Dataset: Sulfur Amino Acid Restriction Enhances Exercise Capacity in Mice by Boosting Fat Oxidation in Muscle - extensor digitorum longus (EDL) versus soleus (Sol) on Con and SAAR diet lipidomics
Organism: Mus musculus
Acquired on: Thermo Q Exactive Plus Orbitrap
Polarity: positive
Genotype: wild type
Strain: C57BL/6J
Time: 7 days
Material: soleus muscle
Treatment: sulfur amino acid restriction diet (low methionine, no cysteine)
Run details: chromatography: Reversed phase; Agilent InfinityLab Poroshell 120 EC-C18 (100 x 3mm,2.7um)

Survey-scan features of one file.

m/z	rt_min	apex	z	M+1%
361.271	7.82	2.0e5	-	-
438.394	7.82	1.8e5	-	-
628.499	7.82	1.6e5	-	-
578.436	7.82	1.4e5	-	-
820.599	7.82	1.3e5	-	-
554.426	7.82	9.0e4	-	-
359.258	7.82	8.4e4	-	-
336.326	7.82	8.3e4	-	-
372.347	7.85	3.2e5	-	-
584.473	7.85	2.5e5	-	-
354.336	7.85	2.4e5	-	-
440.409	7.85	2.0e5	-	-
446.324	7.85	1.5e5	-	-
358.980	7.85	1.5e5	-	-
497.317	7.85	1.3e5	-	-
397.213	7.85	1.2e5	-	-
303.268	7.85	8.8e4	-	-
420.347	7.85	8.5e4	-	-
561.397	7.85	7.7e4	-	-
542.426	7.87	5.9e5	1	29
313.216	7.87	4.5e5	1	27
500.371	7.87	3.6e5	1	40
371.101	7.87	3.6e5	-	-
448.342	7.87	3.4e5	-	-
299.061	7.87	3.0e5	-	-
540.447	7.87	2.9e5	1	35
620.403	7.87	2.4e5	-	-
281.051	7.87	2.0e5	-	-
352.305	7.87	1.9e5	-	-
411.093	7.87	1.9e5	-	-
421.232	7.87	1.7e5	-	-
498.355	7.87	1.3e5	-	-
357.261	7.87	1.2e5	-	-
334.191	7.87	1.2e5	-	-
359.988	7.87	1.0e5	-	-
526.395	7.87	9.6e4	-	-
340.284	7.87	9.2e4	-	-
344.315	7.87	8.8e4	-	-
484.327	7.87	8.6e4	-	-
568.457	7.87	7.3e4	-	-
369.227	7.87	6.7e4	-	-
616.442	7.87	6.7e4	-	-
598.431	7.87	6.6e4	-	-
532.351	7.90	5.2e5	1	25
335.279	7.90	5.0e5	-	-
496.421	7.90	4.0e5	1	27
576.377	7.90	2.8e5	-	-
374.290	7.90	2.7e5	-	-
360.362	7.90	2.3e5	-	-
776.572	7.90	2.3e5	1	40
275.200	7.90	2.1e5	-	-
348.238	7.90	1.8e5	-	-
363.196	7.90	1.4e5	-	-
298.082	7.90	1.4e5	-	-
389.111	7.90	1.4e5	-	-
607.457	7.90	1.3e5	2	88
251.179	7.90	1.2e5	-	-
528.426	7.90	1.1e5	-	-
516.366	7.90	1.1e5	-	-
335.294	7.90	9.4e4	-	-
494.324	7.90	9.2e4	-	-
358.241	7.90	7.9e4	-	-
416.264	7.90	7.7e4	-	-
448.326	7.92	6.5e5	-	-
488.325	7.92	5.9e5	1	19
313.273	7.92	4.4e5	1	21
452.394	7.92	3.2e5	-	-
408.368	7.92	2.6e5	-	-
347.315	7.92	2.4e5	-	-
594.378	7.92	2.4e5	1	57
540.332	7.92	2.0e5	-	-
271.226	7.92	1.9e5	-	-
391.341	7.92	1.6e5	-	-
378.248	7.92	1.3e5	-	-
395.315	7.92	1.3e5	-	-
420.295	7.92	1.2e5	-	-
462.342	7.92	1.1e5	-	-
303.289	7.92	9.2e4	-	-
493.280	7.92	8.4e4	-	-
263.164	7.92	8.3e4	-	-
732.546	7.94	4.1e5	1	38
394.329	7.94	2.5e5	-	-
338.266	7.94	2.3e5	-	-
273.185	7.94	2.2e5	-	-
364.342	7.94	2.0e5	-	-
385.178	7.94	1.9e5	-	-
351.099	7.94	1.7e5	-	-
386.232	7.94	1.2e5	-	-
369.299	7.94	9.5e4	-	-
482.369	7.94	8.6e4	-	-
572.452	7.94	8.5e4	-	-
672.567	7.94	8.2e4	-	-
660.567	7.94	8.0e4	-	-
403.247	7.94	7.2e4	-	-
409.331	7.97	1.9e5	-	-
573.463	7.97	1.8e5	1	48
423.346	7.97	1.7e5	-	-
298.274	7.97	1.6e5	-	-
510.451	7.97	1.5e5	-	-
612.468	7.97	1.3e5	-	-
411.346	7.97	1.1e5	-	-
647.297	7.97	9.7e4	-	-
736.520	7.97	8.6e4	-	-
646.551	7.97	7.9e4	-	-
688.520	7.99	6.4e5	1	35
642.342	7.99	5.3e5	1	43
678.254	7.99	2.0e5	1	40
555.452	7.99	1.9e5	-	-
291.252	7.99	1.8e5	-	-
313.234	7.99	1.4e5	-	-
335.255	7.99	1.3e5	-	-
343.203	7.99	1.3e5	-	-
279.159	7.99	1.1e5	-	-
380.258	7.99	1.1e5	-	-
281.190	7.99	6.7e4	-	-
418.331	8.01	1.5e5	-	-
631.470	8.01	1.4e5	-	-
482.420	8.01	1.2e5	-	-
343.224	8.01	1.1e5	-	-
333.242	8.01	9.3e4	-	-
378.263	8.01	9.2e4	-	-
619.439	8.01	8.9e4	-	-
397.331	8.04	6.8e5	1	26
574.316	8.04	6.4e5	1	38
568.339	8.04	5.5e5	1	32
422.324	8.04	2.8e5	-	-
496.435	8.04	2.5e5	1	33
419.313	8.04	1.9e5	-	-
442.389	8.04	1.8e5	-	-
579.271	8.04	1.6e5	-	-
544.339	8.04	1.6e5	-	-
556.456	8.04	1.1e5	-	-
354.263	8.04	1.0e5	-	-
318.206	8.04	8.9e4	-	-
321.166	8.04	8.7e4	-	-
258.242	8.06	3.6e5	-	-
470.420	8.06	1.8e5	-	-
356.279	8.06	1.7e5	-	-
365.305	8.06	1.5e5	-	-
353.304	8.06	1.4e5	-	-
345.184	8.06	1.3e5	-	-
834.615	8.06	1.1e5	-	-
636.478	8.06	1.0e5	2	73
692.494	8.06	9.2e4	-	-
361.234	8.06	8.1e4	-	-
462.293	8.06	7.0e4	-	-
351.325	8.09	2.0e5	-	-
421.200	8.09	1.4e5	-	-
333.315	8.09	1.4e5	-	-
551.355	8.09	1.1e5	-	-
560.394	8.09	1.0e5	-	-
438.357	8.09	7.2e4	-	-
524.431	8.09	7.2e4	-	-
255.210	8.11	4.0e5	1	20
438.227	8.11	2.7e5	1	36
670.510	8.11	2.6e5	1	32
443.182	8.11	2.3e5	-	-
357.347	8.11	2.2e5	-	-
790.588	8.11	2.1e5	1	43
450.357	8.11	1.6e5	-	-
390.336	8.11	1.2e5	-	-
648.468	8.11	1.2e5	-	-
415.302	8.11	9.8e4	-	-
584.452	8.11	9.1e4	-	-
596.335	8.11	8.1e4	-	-
348.289	8.11	7.6e4	-	-
343.295	8.11	7.1e4	-	-
286.224	8.11	6.9e4	-	-
347.294	8.11	6.7e4	-	-
410.347	8.13	5.9e5	1	20
485.338	8.13	4.7e5	-	-
702.399	8.13	4.3e5	1	47
253.216	8.13	2.9e5	-	-
313.213	8.13	2.0e5	-	-
349.310	8.13	1.8e5	-	-
526.293	8.13	1.8e5	-	-
707.355	8.13	1.6e5	1	50
311.200	8.13	1.3e5	-	-
393.321	8.13	1.2e5	-	-
265.195	8.13	1.1e5	-	-
554.478	8.13	1.0e5	-	-
665.499	8.13	9.6e4	-	-
467.373	8.13	8.7e4	-	-
361.191	8.13	8.5e4	-	-
558.436	8.13	7.9e4	-	-
472.399	8.13	7.4e4	-	-
286.310	8.16	4.6e5	1	21
297.278	8.16	4.2e5	1	22
507.329	8.16	1.7e5	-	-
540.462	8.16	1.2e5	-	-
526.446	8.16	1.1e5	-	-
677.480	8.16	9.6e4	-	-
421.330	8.16	8.6e4	-	-
293.208	8.18	6.9e5	1	20
430.258	8.18	3.9e5	1	25
253.195	8.18	3.5e5	1	21
746.562	8.18	3.2e5	1	45
367.320	8.18	2.6e5	1	27
458.290	8.18	8.1e4	-	-
279.174	8.18	8.0e4	-	-
